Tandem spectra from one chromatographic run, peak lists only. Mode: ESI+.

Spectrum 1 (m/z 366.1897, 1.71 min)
[
70.0627		25
86.0567		15
91.0524		13
103.9990		14
110.0733		64
116.0692		16
136.0772		37
190.1364		16
203.1043		100
222.1323		13
223.1670		13
231.0451		12
235.1259		13
251.1474		19
]

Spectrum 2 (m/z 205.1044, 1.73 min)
[
115.0526		9
117.0592		18
118.0662		66
119.0675		10
130.0662		15
131.0723		7
132.0821		13
142.0642		22
143.0728		42
144.0787		37
146.0611		100
147.0608		18
170.0601		17
188.0703		9
]

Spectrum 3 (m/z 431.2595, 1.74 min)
[
55.9071		9
86.0980		28
89.0684		10
167.0807		9
171.1087		10
181.0946		16
187.1417		23
188.0688		22
199.1117		15
213.0874		10
215.1393		13
217.1200		100
218.1182		17
318.1714		20
]

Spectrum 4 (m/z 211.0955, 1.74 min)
[
153.0685		4
154.0655		4
155.0780		4
168.0693		100
169.0750		11
182.0848		7
183.0908		27
184.1029		6
196.0627		23
197.0672		7
]

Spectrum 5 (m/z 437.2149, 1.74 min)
[
70.0680		7
81.0354		11
110.0715		13
136.0770		67
162.0928		9
184.1116		10
197.1199		9
203.1027		100
204.1032		13
207.1145		25
235.1125		8
244.1301		8
348.0614		7
382.1287		8
]

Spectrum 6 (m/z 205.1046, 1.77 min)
[
91.0528		20
115.0572		21
117.0610		35
118.0662		73
119.0669		17
130.0646		28
132.0797		23
142.0622		26
143.0743		75
144.0805		47
146.0598		100
155.0620		17
170.0610		39
188.0718		20
]

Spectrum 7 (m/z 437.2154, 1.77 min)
[
71.0692		4
116.0758		5
120.0859		5
136.0744		26
185.0932		4
196.1148		5
201.0548		5
203.1019		100
204.1055		10
207.1132		25
229.1538		5
230.1156		8
233.1130		4
326.2060		5
]

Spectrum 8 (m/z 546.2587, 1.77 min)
[
148.0658		9
157.0966		22
167.0823		11
185.0946		26
187.1098		29
199.0713		9
215.1414		17
217.0786		10
230.1146		12
235.0928		60
314.1385		19
316.1908		11
332.1461		100
334.1550		10
]

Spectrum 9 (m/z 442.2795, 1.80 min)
[
70.0653		5
86.0978		7
185.1654		10
213.0895		13
230.1156		100
231.1139		5
244.1294		10
]

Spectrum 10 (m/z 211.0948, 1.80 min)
[
110.0748		4
168.0690		100
169.0683		13
182.0826		5
183.0914		24
184.0908		6
196.0632		62
197.0672		15
]

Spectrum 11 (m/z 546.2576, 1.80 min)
[
70.0639		13
148.0619		12
157.0992		35
185.0923		67
187.1084		27
195.0738		7
203.0965		6
213.0782		7
215.1315		21
217.0762		6
230.1170		19
235.0958		70
332.1453		100
333.1564		11
]

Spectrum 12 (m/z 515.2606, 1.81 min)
[
141.1031		7
155.0824		12
186.1253		13
205.0899		8
214.1215		6
252.1422		4
302.1350		100
303.1404		16
]

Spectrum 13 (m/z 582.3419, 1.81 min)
[
84.0805		13
129.1030		67
215.1408		100
216.1402		24
222.1227		19
239.1532		11
240.1294		36
241.1391		12
343.2379		45
344.2383		11
351.1687		15
368.1951		12
465.2516		27
565.3137		11
]

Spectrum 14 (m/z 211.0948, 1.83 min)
[
168.0689		100
169.0730		19
182.0831		4
183.0911		31
184.0935		8
193.0745		5
196.0646		50
197.0670		7
]

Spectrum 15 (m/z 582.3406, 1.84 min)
[
84.0802		14
129.1018		67
130.1081		9
212.1026		13
215.1413		100
216.1432		7
222.1204		14
226.1593		10
239.1506		8
240.1286		40
343.2346		20
351.1654		25
368.1922		22
465.2491		17
]

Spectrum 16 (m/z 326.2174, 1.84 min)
[
70.0652		18
86.0989		10
116.0719		15
126.0679		4
167.1469		6
183.1428		9
190.0330		10
212.1584		5
213.1230		100
214.1241		17
215.1332		4
]

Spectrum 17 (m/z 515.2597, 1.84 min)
[
127.0894		17
136.9118		12
141.1040		15
155.0789		28
169.1000		14
172.1110		10
186.1255		53
199.0990		12
205.0828		16
215.1426		14
244.1303		42
300.6718		12
302.1372		100
354.1650		11
]

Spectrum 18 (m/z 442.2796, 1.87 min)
[
70.0632		6
86.0965		11
147.0765		8
173.1279		5
185.1648		8
213.0906		19
230.1146		100
231.1154		6
244.1298		30
]

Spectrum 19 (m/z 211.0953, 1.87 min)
[
168.0692		100
169.0704		12
182.0832		5
183.0908		32
184.0927		8
196.0642		36
197.0654		7
]

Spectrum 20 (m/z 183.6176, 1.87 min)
[
81.0412		7
82.0542		4
83.0583		12
86.0980		5
93.0440		6
93.9209		6
110.0719		100
111.0773		6
112.0800		5
116.0760		4
156.0718		10
167.0642		5
178.1244		6
]

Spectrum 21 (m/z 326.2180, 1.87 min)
[
70.0667		11
86.0967		12
87.0960		4
116.0732		6
166.0607		5
190.0308		7
213.1241		100
214.1254		17
]

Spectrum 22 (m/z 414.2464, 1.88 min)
[
116.0691		10
117.0738		10
143.1172		14
147.0755		54
148.0787		7
171.1518		7
200.1433		7
213.1243		86
214.1302		9
226.1207		13
227.1001		6
244.1301		100
245.1348		10
284.1173		7
]

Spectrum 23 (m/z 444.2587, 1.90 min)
[
70.0668		16
86.0959		15
130.0514		13
133.0586		7
147.0760		31
169.1339		7
173.1270		13
185.1658		8
213.0878		18
227.1043		16
230.1145		77
231.1149		6
244.1290		100
245.1301		6
]

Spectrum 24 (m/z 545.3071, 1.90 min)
[
119.0838		28
171.1095		15
195.0772		19
199.1109		10
213.0866		23
215.1387		100
216.1421		12
230.1139		88
231.1155		12
252.1001		11
298.1753		12
316.1866		20
331.1606		16
409.2075		8
]

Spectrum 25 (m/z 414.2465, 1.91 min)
[
86.0962		10
101.0690		6
116.0727		8
130.0536		5
143.1155		12
147.0757		46
171.1451		8
213.1234		58
214.1239		10
227.1077		15
228.1058		5
244.1283		100
245.1327		10
]

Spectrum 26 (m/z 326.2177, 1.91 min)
[
70.0630		5
98.0609		4
116.0721		8
117.0739		4
166.0607		5
169.1331		4
183.1547		11
190.0312		8
199.0807		4
213.1239		100
214.1257		10
229.1550		7
]

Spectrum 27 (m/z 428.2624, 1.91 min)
[
86.0970		10
147.0773		28
157.1337		12
167.0808		9
217.1199		9
227.1017		9
230.1063		5
244.1287		100
245.1326		15
314.1705		9
]

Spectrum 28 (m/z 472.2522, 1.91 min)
[
180.1136		52
181.0980		100
183.1133		45
199.1048		24
208.1077		56
209.0957		49
211.1181		10
227.1059		10
228.1053		11
229.1177		38
337.1525		19
338.1311		25
355.1598		28
454.2298		54
]

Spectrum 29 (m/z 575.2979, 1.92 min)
[
70.0681		20
120.0809		26
147.0799		22
198.1286		17
217.1373		95
218.1331		18
226.1191		53
244.1276		22
245.1265		39
314.1340		21
331.1619		100
332.1627		17
428.2114		82
429.2151		38
]

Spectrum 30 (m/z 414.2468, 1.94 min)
[
70.0645		7
86.0973		7
130.0513		13
143.1168		14
147.0759		34
213.1232		28
214.1258		5
227.1002		17
244.1298		100
245.1343		7
]

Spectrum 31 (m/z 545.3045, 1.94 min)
[
157.0529		15
185.1053		14
195.0812		14
199.1031		21
203.0969		14
213.0913		15
215.1410		100
227.1000		12
230.1130		66
234.1137		15
244.1253		22
270.1055		15
314.1392		13
435.1208		12
]

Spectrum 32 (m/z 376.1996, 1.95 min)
[
116.0708		36
136.0781		22
153.1030		28
183.0668		14
200.0698		20
217.1086		29
230.1547		14
233.1247		100
239.1385		34
266.1469		14
312.1870		60
313.0441		14
313.1958		27
358.1762		15
]

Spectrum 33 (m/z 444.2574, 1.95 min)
[
86.0981		6
130.0529		13
147.0779		27
169.1331		13
173.1292		13
183.1165		6
197.1276		8
199.1078		6
227.1040		9
230.1140		31
231.0979		44
232.0980		7
244.1293		100
246.1351		6
]

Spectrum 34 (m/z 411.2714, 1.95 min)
[
70.0663		4
86.0981		9
116.0707		12
130.0511		6
143.1167		7
147.0799		15
153.1080		4
171.1466		13
172.1527		4
213.1233		100
214.1221		8
227.1024		13
244.1311		65
266.1157		4
]

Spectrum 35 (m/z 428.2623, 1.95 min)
[
70.0660		14
127.0270		13
130.0491		30
147.0784		19
183.1511		30
203.1010		34
213.1218		16
217.1186		100
218.1245		17
229.1535		16
244.1285		70
314.1685		30
391.2031		12
414.8864		15
]

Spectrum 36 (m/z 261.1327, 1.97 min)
[
98.0594		21
107.0497		100
115.0621		7
119.0489		10
121.0731		7
127.0862		10
131.0688		9
136.0741		42
147.0439		7
153.0678		10
154.0770		26
155.0837		21
175.0646		11
188.1014		9
]

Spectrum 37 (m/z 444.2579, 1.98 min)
[
86.0945		7
130.0511		12
147.0771		22
148.0753		7
173.1305		26
185.1685		6
213.0868		6
227.0992		14
230.1135		23
231.1005		27
244.1330		100
245.1267		11
258.1595		5
263.1025		6
]

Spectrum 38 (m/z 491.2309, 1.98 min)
[
70.0628		14
101.0243		9
147.0750		10
154.0493		14
171.0748		32
181.1014		10
182.0456		56
217.1304		14
229.1559		100
244.1322		38
245.1311		14
263.0694		10
341.1786		30
409.2043		9
]

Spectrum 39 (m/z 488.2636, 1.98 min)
[
70.0650		12
120.0859		18
147.0741		26
182.0458		35
183.1532		14
217.1334		69
229.1546		98
241.0936		18
244.1310		100
245.1250		32
261.1293		28
263.0676		23
341.1846		38
342.1879		14
]

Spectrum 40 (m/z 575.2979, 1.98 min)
[
116.0899		13
120.0815		14
185.0880		14
216.0977		25
217.1340		100
226.1170		34
227.1110		16
234.1104		24
244.1284		24
245.1279		51
323.1711		27
331.1627		67
428.2126		78
429.2101		17
]

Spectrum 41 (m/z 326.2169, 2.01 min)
[
70.0660		7
86.0982		11
116.0700		18
128.0511		4
172.0424		6
181.0998		6
183.1500		12
190.0316		15
192.0312		5
209.0938		4
213.1238		100
214.1281		19
215.1380		5
229.1539		6
]

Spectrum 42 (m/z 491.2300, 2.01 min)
[
120.0800		14
126.0538		14
147.0789		9
171.0778		14
182.0447		73
217.1331		21
229.1559		100
230.1546		22
244.1321		38
245.1263		27
246.0469		9
263.0696		18
341.1779		17
342.1822		12
]

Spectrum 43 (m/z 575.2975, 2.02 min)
[
120.0853		29
198.1251		14
215.1388		11
216.1074		10
217.1359		53
218.1349		16
226.1201		18
234.1070		16
244.1249		15
245.1260		37
331.1579		53
428.2160		100
429.2138		20
575.2899		10
]

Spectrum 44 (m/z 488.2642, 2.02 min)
[
70.0630		10
120.0820		14
182.0482		15
195.0873		10
211.1388		8
216.1228		10
217.1338		38
227.0981		8
229.1534		100
244.1285		66
245.1257		17
292.1243		9
341.1831		60
342.1761		8
]

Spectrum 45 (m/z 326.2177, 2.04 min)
[
70.0647		13
86.0964		10
98.0625		6
116.0728		21
146.0309		7
172.0443		8
183.1492		15
185.1666		6
190.0359		17
211.1369		5
213.1262		100
214.1306		7
215.1433		5
229.1536		5
]

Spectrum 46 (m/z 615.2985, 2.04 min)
[
129.1026		9
150.0567		5
181.0984		8
199.1081		5
209.0934		9
213.1215		5
222.1281		7
240.1290		10
247.1134		100
248.1163		7
249.1138		8
286.1372		7
351.1660		9
369.1764		12
]

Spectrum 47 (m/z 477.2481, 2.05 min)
[
150.0573		47
151.0622		21
157.0984		23
168.0659		17
185.0944		24
214.0569		40
217.1217		18
229.1557		100
230.1488		13
237.1247		12
249.0954		21
358.1631		11
378.1266		18
379.1313		16
]

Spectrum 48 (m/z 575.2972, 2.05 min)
[
120.0828		22
198.1224		26
201.1324		13
215.1425		17
217.1319		87
226.1133		28
229.1527		18
234.1140		15
244.1358		19
245.1290		46
323.1746		13
331.1627		73
428.2166		100
429.2094		16
]

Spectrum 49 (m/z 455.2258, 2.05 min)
[
70.0672		5
84.0435		6
167.0839		7
169.1387		7
195.0739		15
209.1268		6
213.0913		15
215.1395		100
216.1348		9
227.1001		5
241.0870		7
245.1261		5
292.1273		6
326.1691		5
]

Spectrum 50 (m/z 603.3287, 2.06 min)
[
130.0494		5
147.0777		19
148.0827		7
169.1367		10
197.1271		20
198.1381		6
215.1328		7
227.1037		12
233.1267		10
244.1314		100
245.1327		10
261.1217		9
360.1926		7
407.1958		6
]

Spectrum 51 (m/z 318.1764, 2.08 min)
[
70.0647		12
84.0817		34
120.0819		21
125.0770		23
147.1151		12
153.1026		25
160.0756		14
173.1172		17
182.1008		12
195.1497		12
227.1177		28
244.1688		29
255.1107		21
300.1695		100
]

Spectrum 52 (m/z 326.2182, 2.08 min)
[
70.0703		5
86.0947		11
116.0708		16
183.1504		5
185.1654		7
190.0318		8
211.1466		6
213.1240		100
214.1257		15
215.1353		7
229.1570		11
]

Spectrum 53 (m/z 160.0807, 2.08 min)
[
90.0457		25
92.0465		20
115.0583		24
116.0487		35
117.0588		100
118.0647		43
128.0580		21
130.0688		45
131.0717		42
132.0778		43
142.0597		25
143.0651		21
144.0426		21
158.0575		21
]

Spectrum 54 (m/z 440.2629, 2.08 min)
[
70.0648		14
167.0806		16
183.1509		39
184.1071		34
195.0777		19
196.0659		31
211.1439		29
212.1033		100
213.0980		19
229.1529		55
230.1161		22
309.1570		17
326.2107		27
327.1724		50
]

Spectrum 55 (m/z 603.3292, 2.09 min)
[
136.0751		5
147.0754		6
169.1326		10
197.1284		10
198.1301		6
227.1033		6
233.1266		7
244.1308		100
245.1334		10
360.1933		6
407.1935		11
504.2424		5
603.3210		5
]

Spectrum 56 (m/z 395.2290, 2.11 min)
[
70.0629		23
86.0983		35
110.0720		66
120.0804		28
130.0544		19
155.0944		70
182.0940		24
217.1196		100
244.1643		32
245.1170		47
249.0961		31
266.1241		82
267.1259		35
314.1830		23
]

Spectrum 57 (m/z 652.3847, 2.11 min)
[
180.1140		6
181.0999		6
208.1094		13
211.1452		7
217.1189		38
226.1185		6
276.1724		5
294.1839		5
314.1732		100
315.1738		15
321.1953		8
322.1773		16
339.2035		17
634.3608		12
]

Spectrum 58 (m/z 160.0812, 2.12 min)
[
77.0412		19
90.0458		23
105.0502		20
106.0503		18
117.0607		100
118.0694		14
119.0688		16
130.0712		15
132.0780		16
146.0540		21
158.0629		14
]

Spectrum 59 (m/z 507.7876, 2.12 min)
[
70.0638		18
217.1190		100
235.1246		22
237.1222		28
246.1238		15
266.1272		18
314.1711		41
345.1656		21
346.1519		26
363.1817		52
473.2185		19
474.2130		16
476.2553		24
491.2385		21
]

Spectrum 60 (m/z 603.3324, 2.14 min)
[
136.0766		5
147.0779		12
169.1348		8
197.1300		14
227.1047		5
233.1303		7
244.1322		100
245.1332		7
261.1254		5
360.1920		4
407.1939		7
]

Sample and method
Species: Pseudomonas aeruginosa
MS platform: microTOF LC
Preparation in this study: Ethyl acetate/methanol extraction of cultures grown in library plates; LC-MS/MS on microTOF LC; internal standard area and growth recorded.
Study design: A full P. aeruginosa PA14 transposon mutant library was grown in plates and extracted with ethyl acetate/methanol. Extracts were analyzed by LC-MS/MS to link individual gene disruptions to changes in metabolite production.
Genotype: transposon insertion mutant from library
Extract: ethyl acetate/methanol
Strain: PA14
Study: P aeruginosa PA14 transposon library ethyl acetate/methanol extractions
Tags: proteomics
